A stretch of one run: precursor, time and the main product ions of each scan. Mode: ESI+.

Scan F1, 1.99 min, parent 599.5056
319.1981 100
219.1758 65
470.2255 55
512.3633 42
436.2433 36
59.0611 31
184.0779 31
511.3496 29
581.3740 21
163.1112 20
526.2945 19
179.1068 14
364.1841 12
321.2475 10
104.1037 10
321.2753 8
564.4711 7
539.3689 7
531.2802 7
510.3664 6
88.1127 5
301.1307 5
280.1569 5

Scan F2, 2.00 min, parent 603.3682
325.2137 100
603.3657 47
301.1429 32
545.3396 30
104.1086 7
543.2174 5
499.2115 5

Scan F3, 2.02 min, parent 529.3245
529.3317 100
492.3549 14
499.8005 9
104.1052 7
329.2068 6
330.2109 6
473.1163 5
470.2841 4
336.6510 3
470.2560 3
445.2209 3
473.1361 3
327.2886 2
328.2115 2
184.0724 2
316.9575 1
512.4316 1
90.0623 1
59.0639 1
125.0042 1
240.1014 1
134.0892 1
133.0969 1
445.1970 1
429.2025 1
162.9596 1
492.3230 1
473.1519 1

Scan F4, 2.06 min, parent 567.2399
567.2351 100
59.0624 13
507.3478 5
526.2405 5
509.3814 4
532.4448 3
532.4639 2
510.3501 2
509.3621 2
466.1937 2
508.3958 1
448.3021 1
465.1733 1

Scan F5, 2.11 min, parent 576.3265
576.3271 100
531.2736 40
119.0856 14
88.1128 11
263.1271 6
397.2029 6
411.1794 3
133.0637 3
307.1187 2

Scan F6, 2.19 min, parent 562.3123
503.2549 100
531.2769 54
162.9568 36
74.0974 24
433.1660 21
441.2061 13
119.0864 12
502.2542 10
452.1671 10
263.1281 7
545.3946 7
545.4232 5
133.0598 5

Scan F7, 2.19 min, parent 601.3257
601.3254 100
71.0613 11
533.2964 6
583.3852 4
345.2033 3
345.2190 2
119.0842 2

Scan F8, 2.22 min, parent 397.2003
397.1973 100
296.1974 72
119.0854 47
295.1931 25
356.2147 18
263.1265 15
314.2051 7
356.2525 5
337.2158 4
135.0800 4
315.1789 4
336.2233 3
380.3352 3
133.0635 3

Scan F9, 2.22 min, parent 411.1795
411.1787 100
310.1700 38
133.0655 36
351.2273 26
351.1994 11
277.1021 11
310.1911 7
308.1487 6
292.1648 6
105.0742 5
357.3075 5
177.1192 5
236.1397 4
131.0883 4

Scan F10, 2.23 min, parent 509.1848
321.0247 100
453.1196 96
184.0705 95
223.0519 64
397.0588 63
104.1052 61
335.1750 56
492.2256 32
257.0898 31
117.0088 30
323.0337 22
271.2075 20
423.1178 20
105.1058 20
379.0945 19
166.0565 19
436.1491 15

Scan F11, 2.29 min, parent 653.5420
653.5450 100
552.4327 14
59.0624 7
295.1959 5
593.4034 5
296.2004 3
551.4193 2
593.4771 2
593.2764 1
524.3915 1
551.4456 1
593.3106 1
633.4297 1
593.4493 1
635.4934 1
617.4387 1
319.1923 1

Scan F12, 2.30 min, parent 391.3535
149.0225 100
391.3554 53
59.0618 13
167.0333 12
279.1625 8
113.1324 4

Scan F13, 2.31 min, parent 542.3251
542.3226 100
483.2481 23
489.4320 20
471.4301 9
525.4326 8
104.1090 6
524.4327 5
337.2635 4
524.4625 4
507.3283 4
507.4460 4
482.1993 4
259.2488 4
453.3979 4
224.9989 3
378.2502 3
153.0631 3
133.0823 3
507.4221 3
329.2250 2
471.4122 2
146.9830 2
328.2231 1
327.2037 1

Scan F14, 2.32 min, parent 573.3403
573.3447 100
453.1827 63
555.4475 14
513.3305 13
261.0444 10
469.3175 8
555.4205 7
317.1931 7
488.2666 7
104.1028 6
439.3562 5
163.1546 4
513.2217 4
543.3403 3

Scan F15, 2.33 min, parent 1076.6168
546.3511 100
1076.6156 43
487.2780 6
820.5298 5

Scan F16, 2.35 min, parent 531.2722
531.2748 100
119.0856 36
133.0638 8
397.2050 7
411.1828 7
263.1273 5
472.3075 5
307.1149 3
235.1495 3
279.1269 3

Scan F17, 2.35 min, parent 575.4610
575.4617 100
557.4611 41
280.1643 37
279.1570 30
149.0226 26
206.0895 12
205.0876 12
150.0276 9
403.3612 7
453.1748 7
546.3613 7
515.3182 7
427.3448 6
521.4305 5
279.2243 5
557.3641 5
425.3393 4
461.3734 4
151.1140 4
296.1981 3
59.0611 3
459.3793 3
471.2298 2
455.1916 2
185.0819 2
185.1180 2

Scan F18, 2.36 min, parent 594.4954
559.4692 100
577.4783 49
536.3796 33
523.4588 26
576.4669 19
445.3638 13
389.3515 11
403.3680 10
279.2303 10
541.4747 9
123.1176 9
321.2764 9
541.4500 8
391.3740 8
592.6168 7
576.4508 6
421.3575 6
435.3737 6
277.2240 6
316.2041 5
559.4344 5
463.3613 4
435.3466 4

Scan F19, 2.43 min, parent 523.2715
523.2729 100
184.0736 26
403.2126 24
59.0619 13
506.3833 12
505.4351 10
505.3443 8
185.0777 7
506.3535 6
469.3851 5
258.1014 4
487.4167 4
463.2104 4
463.2514 3
235.1460 3
104.1037 2
506.3369 2
125.0055 2

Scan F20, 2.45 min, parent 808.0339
546.3536 100
808.0364 28
487.2781 20

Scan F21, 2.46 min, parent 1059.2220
1059.2201 100
1047.7383 21
1048.7367 12
524.3728 7
546.3528 3
1048.7748 3
525.3671 1
487.2690 1
538.3754 1

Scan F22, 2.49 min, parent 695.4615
554.3348 100
695.4625 41
580.5372 19
104.1077 8
605.1935 7
562.3184 5
554.8360 4

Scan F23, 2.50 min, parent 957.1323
957.1459 100
546.3536 33
816.0174 17
487.2816 5
104.1079 5
786.4719 2
901.4734 2
816.5208 1

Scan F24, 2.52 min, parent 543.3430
543.3447 100
506.3627 11
104.1067 6
513.8044 4
459.2197 3
341.3065 2
506.2917 2
503.2389 1
447.2157 1
162.9464 1
240.0997 1
184.0754 1
323.2221 1
504.8050 1
447.2877 1
316.9500 1
490.4464 1

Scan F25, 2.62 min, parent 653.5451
637.3025 100
653.5425 70
581.2411 36
59.0633 6
525.1852 6

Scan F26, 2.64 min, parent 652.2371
635.2878 100
579.2404 14
637.2942 11
579.2183 10
637.3179 9
523.1371 7
184.0695 7
644.3192 4

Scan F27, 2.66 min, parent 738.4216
738.4177 100
637.3027 32
102.1276 15
581.2415 12
525.1813 3
102.0909 2

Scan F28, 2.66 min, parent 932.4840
637.3066 100
654.3312 55
932.4819 13
581.2443 9

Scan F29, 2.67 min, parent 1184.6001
531.2732 100
1184.6021 52
548.3004 14
637.3054 6
397.2004 5

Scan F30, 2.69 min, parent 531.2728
531.2757 100
119.0862 48
397.2013 11
133.0653 11
263.1291 8
411.1811 8
307.1190 5
235.1483 3
243.1026 2

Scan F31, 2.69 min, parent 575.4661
575.4656 100
557.4545 52
403.3548 10
539.4547 9
149.0259 6
389.3373 6
279.2321 5
475.3721 5
279.1588 4
280.1665 4
425.3485 4
461.3572 4
521.4336 3
387.3624 3
293.2426 3
277.2098 3
205.0738 3
543.3994 2
265.2205 2
461.3685 2
305.2458 2
150.0224 2

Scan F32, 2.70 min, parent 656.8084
639.3135 100
637.3065 50
583.2484 32
581.2429 17
656.8101 13
654.3309 8
582.2489 8
527.1866 7
640.3138 6
525.1824 5

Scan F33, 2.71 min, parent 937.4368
937.4415 100
659.2902 98
301.1403 37

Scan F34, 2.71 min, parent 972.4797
637.3045 100
654.3326 36
972.4797 30
581.2429 13

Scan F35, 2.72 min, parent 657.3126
640.3142 100
584.2477 31
637.3028 23
638.3093 16
583.2469 10
581.2429 9
639.3131 8
582.2486 5
528.1933 4

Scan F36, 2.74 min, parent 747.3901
747.3895 100
111.0915 43
659.2828 19
729.3973 4
711.3547 3
546.3387 2
685.4357 2
660.2805 2

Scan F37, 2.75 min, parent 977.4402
977.4386 100
659.2848 99
974.3148 4

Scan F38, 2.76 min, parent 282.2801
282.2808 100
152.0316 43
151.0267 25
247.2447 17
265.2552 17
150.0243 16
180.9765 16
208.0932 8
149.0188 8
55.0579 6
265.1111 6
83.0840 6
121.1023 5
95.0832 4
134.0985 4
161.9929 4
135.1195 3
67.0562 3
111.0796 3
88.1095 3
69.0696 2
149.1271 2
57.0699 2
93.0708 2

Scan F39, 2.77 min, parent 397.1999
397.2043 100
119.0851 54
263.1282 16
135.0828 15
133.0650 6
283.1111 5
181.1099 3
157.0999 3
315.2310 3
133.0976 3
105.0688 2

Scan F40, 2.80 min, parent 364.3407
151.0950 100
347.3156 70
364.3378 58
89.0598 18
133.0854 6

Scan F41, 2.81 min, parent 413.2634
413.2660 100
301.1424 7

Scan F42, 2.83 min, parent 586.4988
279.2314 100
569.4795 61
551.4651 60
586.4995 44
533.4647 30
317.2730 25
261.2209 22
281.2435 18
569.4608 15
253.2191 14
289.2362 12
297.2418 11
569.3467 9
568.4951 9
235.2086 8
526.2679 8
551.4861 6
569.4091 5
299.2598 5
525.2153 5
523.4669 5
133.1029 4

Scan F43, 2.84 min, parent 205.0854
149.0217 100
121.0288 12
65.0440 5

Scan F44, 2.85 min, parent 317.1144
317.1186 100
256.9628 49
281.2477 37
282.2381 24
245.2286 18
299.2563 14
282.2582 12
59.0607 11
300.2692 11
263.2382 9
95.0866 8
97.1054 8
299.2771 7
207.1724 6
155.1411 5
153.1260 5
258.2420 5
175.1478 4
299.2445 4
125.1292 4
119.0877 3
102.1350 3
169.1214 3
163.1564 3
69.0685 3
155.1059 3
151.1432 3
135.1117 2

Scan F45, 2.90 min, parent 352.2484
74.0974 100
352.2521 66
274.9412 9
149.0219 7
279.0927 6
59.0641 5

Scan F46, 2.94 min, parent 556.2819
539.2533 100
373.0977 22
357.0697 13
159.0792 12
556.2806 12
483.1936 8
371.1008 7
372.1034 5
231.0764 5

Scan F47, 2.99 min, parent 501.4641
369.3539 100
501.4579 91
59.0635 38
223.1165 11

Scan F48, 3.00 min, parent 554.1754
371.1005 100
355.0695 62
554.1804 27
223.0620 20
266.9984 17
281.0503 16
537.1460 8
207.0308 7
297.0822 5
519.1373 5

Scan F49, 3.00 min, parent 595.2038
595.2050 100
560.4743 33
577.4874 33
59.0633 32
317.1078 18
317.1346 11
559.4645 10
578.4875 8
524.4624 8
279.2269 8
559.4833 5
391.3607 5

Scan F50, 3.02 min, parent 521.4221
521.4209 100
504.4121 36
503.4277 28
503.4119 19
468.3902 12
295.2260 10
503.3452 9
486.4272 8
349.3079 7
223.1819 7
467.3947 6
281.0375 5
149.0905 5
392.2937 4
391.3606 4
155.1024 2

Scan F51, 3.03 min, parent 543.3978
543.3975 100
526.4699 3
508.1248 3
59.0644 2
490.4388 2
263.1677 2
525.4519 1

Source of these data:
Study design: Serum from people with fatty liver disease (NAFLD/NASH) was collected at baseline and after 1 and 12 months of subcutaneous leptin treatment. The study asks how the serum metabolome changes during leptin administration.
Run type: pooled QC
Method: positive mode QTOF
Dataset: Metabolomics Workbench ST000677 - GNPS - Nonalcoholic steatohepatitis (NASH) changes with S.Q. Leptin administrations
